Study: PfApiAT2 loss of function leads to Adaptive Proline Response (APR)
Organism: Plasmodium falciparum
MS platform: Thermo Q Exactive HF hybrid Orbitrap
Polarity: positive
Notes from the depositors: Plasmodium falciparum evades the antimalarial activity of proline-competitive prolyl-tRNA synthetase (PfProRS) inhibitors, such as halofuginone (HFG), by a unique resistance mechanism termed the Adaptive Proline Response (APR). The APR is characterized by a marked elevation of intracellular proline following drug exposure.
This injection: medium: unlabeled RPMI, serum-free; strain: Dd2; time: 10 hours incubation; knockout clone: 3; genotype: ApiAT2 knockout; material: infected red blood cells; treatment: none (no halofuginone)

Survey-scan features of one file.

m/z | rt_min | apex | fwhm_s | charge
212.074 | 0.38 | 1.3e6 | 1 | 1
118.065 | 0.38 | 1.3e6 | 1 | 1
145.169 | 0.38 | 1.2e6 | 2 | 1
236.071 | 0.38 | 8.7e5 | 1 | 1
210.058 | 0.38 | 4.9e5 | 1 | -
284.331 | 0.38 | 4.6e5 | 6 | 1
259.147 | 0.38 | 4.1e5 | 1 | -
170.026 | 0.38 | 3.7e5 | 1 | -
101.071 | 0.38 | 3.3e5 | 1 | -
163.133 | 0.38 | 1.5e6 | 8 | -
231.116 | 0.38 | 9.0e5 | 2 | -
80.948 | 0.38 | 8.8e5 | 1 | -
130.159 | 0.38 | 8.7e5 | 2 | -
100.112 | 0.38 | 8.1e5 | 2 | 1
104.107 | 0.38 | 7.1e5 | 1 | -
162.907 | 0.38 | 3.2e5 | 2 | -
107.070 | 0.42 | 2.9e5 | 37 | -
118.065 | 0.43 | 5.6e5 | 3 | -
103.131 | 0.43 | 4.4e5 | 1 | -
104.107 | 0.44 | 9.4e5 | 6 | -
128.143 | 0.44 | 6.0e5 | 1 | -
144.982 | 0.44 | 5.1e5 | 5 | -
86.096 | 0.44 | 3.0e5 | 4 | -
185.115 | 0.44 | 2.8e5 | 6 | -
130.159 | 0.44 | 6.8e5 | 5 | 1
145.170 | 0.45 | 4.4e5 | 4 | -
760.583 | 0.45 | 4.0e5 | 2 | 1
139.123 | 0.48 | 3.3e5 | 10 | -
324.076 | 0.49 | 3.2e5 | 23 | -
130.159 | 0.50 | 6.7e5 | 3 | -
118.065 | 0.50 | 5.6e5 | 2 | -
114.092 | 0.52 | 3.5e5 | 12 | -
163.133 | 0.53 | 1.4e6 | 8 | -
296.045 | 0.53 | 1.3e6 | 35 | -
130.159 | 0.53 | 6.7e5 | 4 | -
128.143 | 0.53 | 5.9e5 | 10 | -
118.065 | 0.55 | 5.8e5 | 2 | -
104.107 | 0.58 | 4.7e5 | 2 | -
144.982 | 0.58 | 4.0e5 | 13 | -
130.159 | 0.58 | 6.8e5 | 4 | -
118.065 | 0.60 | 5.7e5 | 3 | -
163.133 | 0.65 | 1.3e6 | 2 | -
130.159 | 0.65 | 6.5e5 | 2 | -
128.143 | 0.66 | 4.2e5 | 13 | -
125.090 | 0.68 | 3.6e5 | 24 | -
118.065 | 0.69 | 6.0e5 | 5 | -
163.133 | 0.69 | 1.3e6 | 6 | -
130.159 | 0.70 | 6.5e5 | 4 | -
118.065 | 0.73 | 5.9e5 | 4 | -
104.107 | 0.73 | 3.5e5 | 26 | -
130.159 | 0.75 | 6.9e5 | 3 | -
130.159 | 0.77 | 5.8e5 | 2 | -
114.092 | 0.78 | 3.5e5 | 14 | -
163.133 | 0.79 | 1.4e6 | 4 | -
144.982 | 0.84 | 5.4e5 | 10 | -
163.133 | 0.84 | 1.4e6 | 3 | -
130.159 | 0.84 | 6.8e5 | 4 | -
118.065 | 0.84 | 6.2e5 | 5 | -
265.003 | 0.84 | 3.6e5 | 32 | -
272.969 | 0.84 | 3.5e5 | 37 | -
114.092 | 0.86 | 3.7e5 | 6 | -
125.090 | 0.86 | 3.6e5 | 8 | -
163.133 | 0.89 | 1.3e6 | 7 | -
75.100 | 0.89 | 4.2e5 | 2 | -
118.065 | 0.90 | 5.5e5 | 4 | -
144.982 | 0.93 | 4.0e5 | 13 | -
250.987 | 0.96 | 9.1e5 | 34 | -
163.133 | 1.00 | 1.3e6 | 2 | -
118.065 | 1.00 | 5.7e5 | 3 | -
114.092 | 1.00 | 3.5e5 | 4 | -
75.100 | 1.01 | 3.2e5 | 12 | -
163.133 | 1.03 | 1.5e6 | 3 | -
187.225 | 1.03 | 8.7e5 | 75 | -
118.065 | 1.03 | 5.7e5 | 3 | -
130.159 | 1.03 | 6.4e5 | 5 | -
223.988 | 1.04 | 3.4e5 | 63 | -
130.159 | 1.07 | 6.7e5 | 3 | -
118.065 | 1.09 | 5.3e5 | 2 | -
163.133 | 1.10 | 1.4e6 | 2 | -
118.065 | 1.11 | 5.8e5 | 3 | -
130.159 | 1.13 | 6.0e5 | 4 | -
125.090 | 1.13 | 3.7e5 | 26 | -
114.092 | 1.16 | 4.2e5 | 8 | -
163.133 | 1.16 | 1.4e6 | 5 | -
102.128 | 1.18 | 6.7e5 | 2 | -
130.159 | 1.18 | 5.8e5 | 3 | -
102.128 | 1.22 | 6.3e5 | 2 | -
163.133 | 1.23 | 1.4e6 | 2 | -
102.128 | 1.24 | 5.9e5 | 5 | -
114.092 | 1.24 | 3.9e5 | 13 | -
130.159 | 1.25 | 6.0e5 | 3 | -
364.341 | 1.25 | 6.0e5 | 5 | 1
336.310 | 1.25 | 4.4e5 | 6 | 1
319.284 | 1.26 | 3.7e5 | 7 | 1
118.065 | 1.28 | 5.5e5 | 1 | -
100.076 | 1.32 | 4.5e5 | 59 | -
130.159 | 1.33 | 6.1e5 | 13 | -
230.140 | 1.33 | 6.1e5 | 70 | -
102.128 | 1.33 | 5.5e5 | 2 | -
163.133 | 1.35 | 1.4e6 | 8 | -
408.368 | 1.35 | 4.4e5 | 8 | 1
460.293 | 1.35 | 3.1e5 | 8 | -
164.092 | 1.35 | 3.0e5 | 57 | -
380.337 | 1.35 | 2.8e5 | 9 | 1
74.096 | 1.37 | 3.0e6 | 1 | -
265.003 | 1.37 | 6.5e5 | 17 | 1
102.128 | 1.37 | 5.0e5 | 2 | -
125.090 | 1.37 | 3.4e5 | 3 | -
118.065 | 1.38 | 5.7e5 | 2 | -
158.154 | 1.38 | 3.5e5 | 55 | -
146.081 | 1.40 | 2.9e5 | 47 | -
118.065 | 1.41 | 5.5e5 | 2 | -
74.096 | 1.43 | 2.6e6 | 3 | -
102.128 | 1.43 | 3.9e5 | 3 | -
250.987 | 1.46 | 1.5e6 | 22 | -
452.394 | 1.47 | 3.4e5 | 4 | 1
118.065 | 1.48 | 5.7e5 | 2 | -
424.363 | 1.48 | 4.6e5 | 3 | 1
118.065 | 1.50 | 5.6e5 | 1 | -
130.159 | 1.50 | 4.3e5 | 2 | -
102.128 | 1.50 | 3.4e5 | 8 | -
118.065 | 1.52 | 5.2e5 | 2 | -
130.159 | 1.52 | 4.7e5 | 6 | -
86.096 | 1.55 | 3.2e5 | 1 | -
429.318 | 1.55 | 3.5e5 | 3 | -
766.654 | 1.59 | 3.0e5 | 5 | 1
680.581 | 1.60 | 6.0e5 | 3 | 1
678.565 | 1.60 | 4.0e5 | 4 | 1
682.596 | 1.60 | 3.1e5 | 3 | 1
654.566 | 1.61 | 5.4e5 | 6 | 1
702.565 | 1.61 | 3.1e5 | 3 | -
70.951 | 1.62 | 1.1e6 | 2 | -
667.527 | 1.63 | 8.6e5 | 5 | 1
269.226 | 1.63 | 6.2e5 | 4 | 1
693.541 | 1.63 | 3.5e5 | 4 | 1
76.284 | 1.63 | 3.1e5 | 4 | -
645.543 | 1.63 | 1.5e6 | 4 | 1
669.544 | 1.63 | 8.0e5 | 4 | 1
387.289 | 1.63 | 6.6e5 | 4 | 1
674.570 | 1.63 | 4.8e5 | 4 | 1
708.554 | 1.63 | 4.1e5 | 4 | 1
671.560 | 1.63 | 3.9e5 | 5 | -
659.500 | 1.63 | 3.0e5 | 3 | -
601.519 | 1.64 | 1.9e6 | 4 | 1
680.478 | 1.64 | 1.9e6 | 4 | 1
605.550 | 1.64 | 1.7e6 | 5 | 1
70.951 | 1.64 | 1.3e6 | 3 | -
621.545 | 1.64 | 1.2e6 | 4 | -
682.538 | 1.64 | 1.2e6 | 4 | 1
361.273 | 1.64 | 9.2e5 | 4 | -
73.394 | 1.64 | 8.0e5 | 4 | -
666.602 | 1.64 | 6.2e5 | 4 | 1
327.289 | 1.64 | 6.0e5 | 4 | -
287.236 | 1.64 | 5.9e5 | 4 | 1
623.562 | 1.64 | 5.0e5 | 3 | -
363.289 | 1.64 | 5.0e5 | 4 | -
627.535 | 1.64 | 4.1e5 | 5 | 1
625.519 | 1.64 | 4.0e5 | 6 | -
70.839 | 1.64 | 3.8e5 | 4 | -
680.522 | 1.64 | 3.7e5 | 4 | 1
650.570 | 1.64 | 3.6e5 | 4 | -
73.618 | 1.64 | 3.4e5 | 4 | -
71.175 | 1.64 | 3.3e5 | 4 | -
70.726 | 1.64 | 3.1e5 | 4 | -
672.559 | 1.64 | 2.9e5 | 4 | 1
575.503 | 1.64 | 1.1e6 | 5 | -
610.183 | 1.64 | 7.5e5 | 5 | 1
118.065 | 1.64 | 6.2e5 | 6 | 1
691.526 | 1.64 | 5.1e5 | 5 | -
359.257 | 1.64 | 4.3e5 | 5 | 1
593.514 | 1.64 | 3.6e5 | 4 | -
652.551 | 1.64 | 3.5e5 | 6 | -
73.716 | 1.64 | 7.7e5 | 4 | -
648.555 | 1.64 | 5.4e5 | 4 | 1
285.221 | 1.64 | 4.1e5 | 5 | -
596.532 | 1.64 | 4.0e5 | 4 | -
625.558 | 1.64 | 4.0e5 | 4 | -
70.950 | 1.64 | 3.6e5 | 3 | -
73.827 | 1.64 | 3.3e5 | 4 | -
652.586 | 1.64 | 3.3e5 | 4 | 1
665.510 | 1.65 | 1.2e6 | 5 | 1
70.727 | 1.65 | 1.0e6 | 4 | -
626.571 | 1.65 | 1.0e6 | 4 | 1
708.510 | 1.65 | 9.1e5 | 4 | 1
584.524 | 1.65 | 8.5e5 | 4 | -
263.237 | 1.65 | 7.0e5 | 4 | 1
70.503 | 1.65 | 6.8e5 | 4 | -
598.540 | 1.65 | 5.9e5 | 4 | -
71.063 | 1.65 | 4.7e5 | 4 | -
73.170 | 1.65 | 3.8e5 | 4 | -
325.273 | 1.65 | 3.4e5 | 4 | -
73.505 | 1.65 | 3.3e5 | 4 | -
591.534 | 1.65 | 3.2e5 | 4 | 1
641.512 | 1.65 | 2.4e6 | 5 | 1
335.257 | 1.65 | 7.9e5 | 4 | 1
608.525 | 1.66 | 2.5e6 | 4 | 1
656.524 | 1.66 | 2.0e6 | 4 | 1
615.496 | 1.66 | 1.9e6 | 5 | 1
619.529 | 1.66 | 1.8e6 | 4 | 1
536.165 | 1.66 | 1.3e6 | 4 | 1
624.555 | 1.66 | 9.9e5 | 5 | -
595.530 | 1.66 | 9.1e5 | 4 | -
622.545 | 1.66 | 7.1e5 | 4 | -
591.498 | 1.66 | 5.4e5 | 5 | 1
599.503 | 1.66 | 5.3e5 | 4 | 1
606.509 | 1.66 | 4.9e5 | 4 | -
613.481 | 1.66 | 4.6e5 | 6 | 1
576.506 | 1.66 | 4.5e5 | 5 | -
496.420 | 1.66 | 3.5e5 | 2 | 1
676.549 | 1.66 | 3.5e5 | 6 | 1
582.509 | 1.66 | 3.4e5 | 4 | 1
630.509 | 1.66 | 5.2e5 | 4 | 1
663.497 | 1.66 | 4.8e5 | 6 | 1
585.528 | 1.66 | 3.5e5 | 4 | -
604.494 | 1.66 | 2.8e5 | 4 | -
70.810 | 1.67 | 8.6e5 | 4 | -
575.283 | 1.67 | 5.1e5 | 3 | -
614.440 | 1.67 | 4.7e5 | 5 | 1
473.344 | 1.67 | 3.6e5 | 3 | -
70.922 | 1.67 | 2.8e5 | 4 | -
479.280 | 1.68 | 1.0e6 | 5 | -
468.389 | 1.68 | 8.3e5 | 2 | 1
72.702 | 1.68 | 5.8e5 | 5 | -
501.322 | 1.68 | 3.7e5 | 5 | -
515.338 | 1.68 | 4.1e5 | 5 | 1
167.034 | 1.69 | 6.1e5 | 5 | -
682.362 | 1.69 | 5.7e5 | 6 | -
480.284 | 1.69 | 3.7e5 | 5 | -
462.324 | 1.70 | 2.7e6 | 3 | -
431.234 | 1.70 | 1.3e6 | 4 | 1
393.290 | 1.70 | 4.6e5 | 5 | -
546.348 | 1.70 | 3.5e5 | 2 | 1
688.498 | 1.70 | 3.2e5 | 4 | -
420.277 | 1.71 | 2.0e6 | 3 | -
560.386 | 1.71 | 7.2e5 | 4 | 1
545.350 | 1.71 | 5.4e5 | 4 | -
465.264 | 1.71 | 5.1e5 | 5 | -
172.115 | 1.72 | 4.3e5 | 6 | -
378.230 | 1.72 | 3.8e5 | 3 | -
392.287 | 1.73 | 3.1e6 | 5 | -
429.372 | 1.73 | 3.0e6 | 4 | 1
463.378 | 1.73 | 1.6e6 | 7 | 1
413.266 | 1.73 | 8.8e5 | 3 | 1
403.232 | 1.73 | 7.7e5 | 4 | 1
377.228 | 1.73 | 5.5e5 | 4 | -
531.444 | 1.73 | 3.8e5 | 6 | -
420.332 | 1.73 | 3.8e5 | 4 | 1
329.160 | 1.73 | 3.3e5 | 3 | -
259.154 | 1.73 | 3.1e5 | 3 | -
395.388 | 1.73 | 2.9e5 | 4 | -
529.429 | 1.73 | 6.1e5 | 6 | -
361.222 | 1.74 | 8.3e5 | 3 | 1
251.047 | 1.74 | 3.6e5 | 3 | 1
475.297 | 1.74 | 3.1e5 | 3 | 1
381.336 | 1.74 | 4.9e5 | 3 | 1
353.341 | 1.74 | 3.9e5 | 4 | 1
436.342 | 1.74 | 3.9e5 | 3 | 1
546.437 | 1.74 | 3.0e5 | 6 | 1
279.159 | 1.74 | 1.6e6 | 6 | 1
364.214 | 1.74 | 5.2e5 | 5 | -
484.254 | 1.75 | 5.6e5 | 3 | -
544.421 | 1.75 | 4.9e5 | 5 | 1
518.405 | 1.75 | 4.8e5 | 5 | -
311.294 | 1.75 | 4.6e5 | 3 | 1
245.138 | 1.75 | 3.5e5 | 6 | -
163.075 | 1.75 | 2.4e6 | 3 | 1
205.086 | 1.75 | 5.9e5 | 4 | -
343.153 | 1.75 | 5.1e5 | 3 | 1
221.096 | 1.75 | 2.8e5 | 3 | -
375.181 | 1.76 | 7.8e5 | 4 | 1
351.206 | 1.76 | 5.8e5 | 4 | 1
170.096 | 1.77 | 3.7e5 | 4 | -
149.060 | 1.77 | 3.5e5 | 3 | -
530.442 | 1.78 | 8.9e5 | 7 | -
269.247 | 1.78 | 3.5e5 | 3 | -
526.411 | 1.78 | 3.1e5 | 6 | -
553.390 | 1.78 | 1.8e6 | 2 | 1
323.175 | 1.78 | 1.8e6 | 4 | 1
502.410 | 1.78 | 1.7e6 | 6 | 1
528.426 | 1.78 | 1.6e6 | 6 | -
229.143 | 1.78 | 1.1e6 | 5 | 1
507.365 | 1.78 | 7.4e5 | 3 | 1
493.388 | 1.78 | 6.5e5 | 3 | 1
467.373 | 1.78 | 6.4e5 | 4 | 1
297.242 | 1.78 | 5.5e5 | 9 | -
523.360 | 1.78 | 3.1e5 | 5 | 1
535.397 | 1.78 | 3.0e5 | 3 | -
295.226 | 1.78 | 3.6e5 | 10 | -
431.094 | 1.79 | 1.8e6 | 2 | 1
445.367 | 1.79 | 6.0e5 | 9 | -
533.381 | 1.79 | 6.0e5 | 3 | 1
488.394 | 1.79 | 4.3e5 | 7 | 1
474.379 | 1.79 | 3.4e5 | 4 | 1
517.371 | 1.79 | 3.4e5 | 2 | -
618.514 | 1.79 | 1.6e6 | 4 | -
342.308 | 1.79 | 8.7e5 | 3 | 1
311.258 | 1.79 | 8.2e5 | 4 | 1
299.258 | 1.79 | 5.5e5 | 6 | -
70.951 | 1.79 | 5.0e5 | 4 | -
609.527 | 1.79 | 4.8e5 | 4 | -
327.145 | 1.79 | 4.5e5 | 3 | -
325.273 | 1.79 | 4.2e5 | 4 | -
622.546 | 1.79 | 4.1e5 | 4 | -
516.426 | 1.79 | 3.9e5 | 7 | -
361.273 | 1.79 | 3.7e5 | 4 | -
514.410 | 1.79 | 3.4e5 | 6 | 1
623.562 | 1.79 | 3.4e5 | 3 | -
665.590 | 1.79 | 3.0e5 | 4 | -
533.417 | 1.79 | 3.0e5 | 4 | -
512.415 | 1.79 | 2.9e5 | 3 | 1
367.335 | 1.80 | 1.9e6 | 3 | 1
644.530 | 1.80 | 1.2e6 | 5 | -
575.503 | 1.80 | 7.2e5 | 3 | 1
327.289 | 1.80 | 4.7e5 | 3 | -
365.320 | 1.80 | 3.1e5 | 3 | -
603.534 | 1.80 | 2.1e6 | 4 | 1
584.525 | 1.80 | 1.1e6 | 3 | 1
595.529 | 1.80 | 1.1e6 | 3 | 1
601.519 | 1.80 | 7.8e5 | 4 | 1
626.571 | 1.80 | 7.6e5 | 4 | 1
285.242 | 1.80 | 6.6e5 | 4 | 1
397.382 | 1.80 | 6.2e5 | 2 | 1
598.540 | 1.80 | 6.1e5 | 4 | 1
175.148 | 1.80 | 5.4e5 | 3 | -
395.366 | 1.80 | 3.9e5 | 2 | -
549.488 | 1.80 | 3.7e5 | 4 | 1
219.211 | 1.80 | 3.6e5 | 3 | -
182.962 | 1.80 | 3.2e5 | 4 | -
586.540 | 1.80 | 3.1e5 | 3 | -
593.514 | 1.80 | 3.1e5 | 3 | -
233.226 | 1.80 | 2.9e5 | 2 | -
250.988 | 1.81 | 2.9e6 | 4 | -
453.261 | 1.81 | 2.4e6 | 4 | 1
448.305 | 1.81 | 1.8e6 | 5 | 1
645.543 | 1.81 | 1.4e6 | 4 | 1
605.550 | 1.81 | 1.3e6 | 3 | 1
619.530 | 1.81 | 9.2e5 | 4 | 1
621.545 | 1.81 | 7.6e5 | 3 | -
624.555 | 1.81 | 7.0e5 | 3 | 1
642.514 | 1.81 | 6.7e5 | 5 | -
383.366 | 1.81 | 6.3e5 | 2 | 1
243.210 | 1.81 | 6.2e5 | 3 | 1
200.972 | 1.81 | 6.0e5 | 4 | -
147.117 | 1.81 | 6.0e5 | 3 | -
135.117 | 1.81 | 5.6e5 | 3 | -
625.178 | 1.81 | 5.6e5 | 2 | -
149.132 | 1.81 | 4.7e5 | 3 | -
317.150 | 1.81 | 4.7e5 | 4 | -
370.345 | 1.81 | 4.5e5 | 2 | -
109.101 | 1.81 | 4.3e5 | 13 | -
589.481 | 1.81 | 3.9e5 | 5 | -
582.509 | 1.81 | 3.9e5 | 3 | -
189.164 | 1.81 | 3.5e5 | 3 | -
429.321 | 1.81 | 3.4e5 | 4 | -
105.070 | 1.81 | 3.4e5 | 3 | -
257.226 | 1.81 | 3.0e5 | 3 | -
265.003 | 1.81 | 1.1e6 | 3 | -
161.132 | 1.81 | 8.7e5 | 3 | -
203.179 | 1.81 | 3.9e5 | 3 | -
627.174 | 1.81 | 3.1e5 | 2 | -
81.070 | 1.81 | 2.9e5 | 2 | -
616.176 | 1.82 | 5.4e5 | 3 | 1
661.156 | 1.82 | 5.3e5 | 2 | 1
502.244 | 1.82 | 2.9e5 | 4 | -
355.063 | 1.82 | 2.8e5 | 3 | -
625.319 | 1.82 | 2.2e6 | 3 | 1
620.363 | 1.82 | 2.1e6 | 3 | 1
462.202 | 1.82 | 1.6e6 | 3 | 1
223.988 | 1.82 | 1.5e6 | 4 | -
399.325 | 1.82 | 1.5e6 | 3 | 1
417.336 | 1.82 | 8.3e5 | 3 | 1
632.452 | 1.82 | 7.7e5 | 3 | 1
431.279 | 1.82 | 7.3e5 | 5 | 1
409.331 | 1.82 | 4.8e5 | 2 | -
381.315 | 1.82 | 4.5e5 | 3 | -
272.969 | 1.82 | 3.8e5 | 5 | -
660.483 | 1.82 | 3.7e5 | 2 | 1
133.065 | 1.82 | 3.3e5 | 4 | -
603.338 | 1.82 | 3.2e5 | 2 | -
367.205 | 1.82 | 3.2e5 | 3 | -
379.205 | 1.82 | 3.2e5 | 3 | -
361.194 | 1.82 | 2.9e5 | 3 | -
550.269 | 1.82 | 2.9e5 | 4 | -
449.148 | 1.83 | 1.8e6 | 3 | -
387.325 | 1.83 | 6.5e5 | 3 | 1
291.101 | 1.83 | 4.6e5 | 4 | 1
611.303 | 1.84 | 7.3e5 | 3 | 1
522.238 | 1.84 | 4.4e5 | 4 | -
656.633 | 1.84 | 3.8e5 | 3 | -
606.348 | 1.84 | 6.3e5 | 3 | 1
674.643 | 1.84 | 4.6e5 | 4 | 1
450.152 | 1.84 | 3.8e5 | 3 | -
743.364 | 1.84 | 3.8e5 | 5 | 1
277.128 | 1.85 | 1.1e6 | 5 | -
157.049 | 1.85 | 4.7e5 | 5 | -
592.333 | 1.85 | 3.3e5 | 3 | -
563.265 | 1.85 | 3.5e5 | 3 | 1
203.091 | 1.86 | 8.1e5 | 5 | -
329.149 | 1.86 | 6.5e5 | 3 | 1
72.069 | 1.86 | 3.5e5 | 2 | -
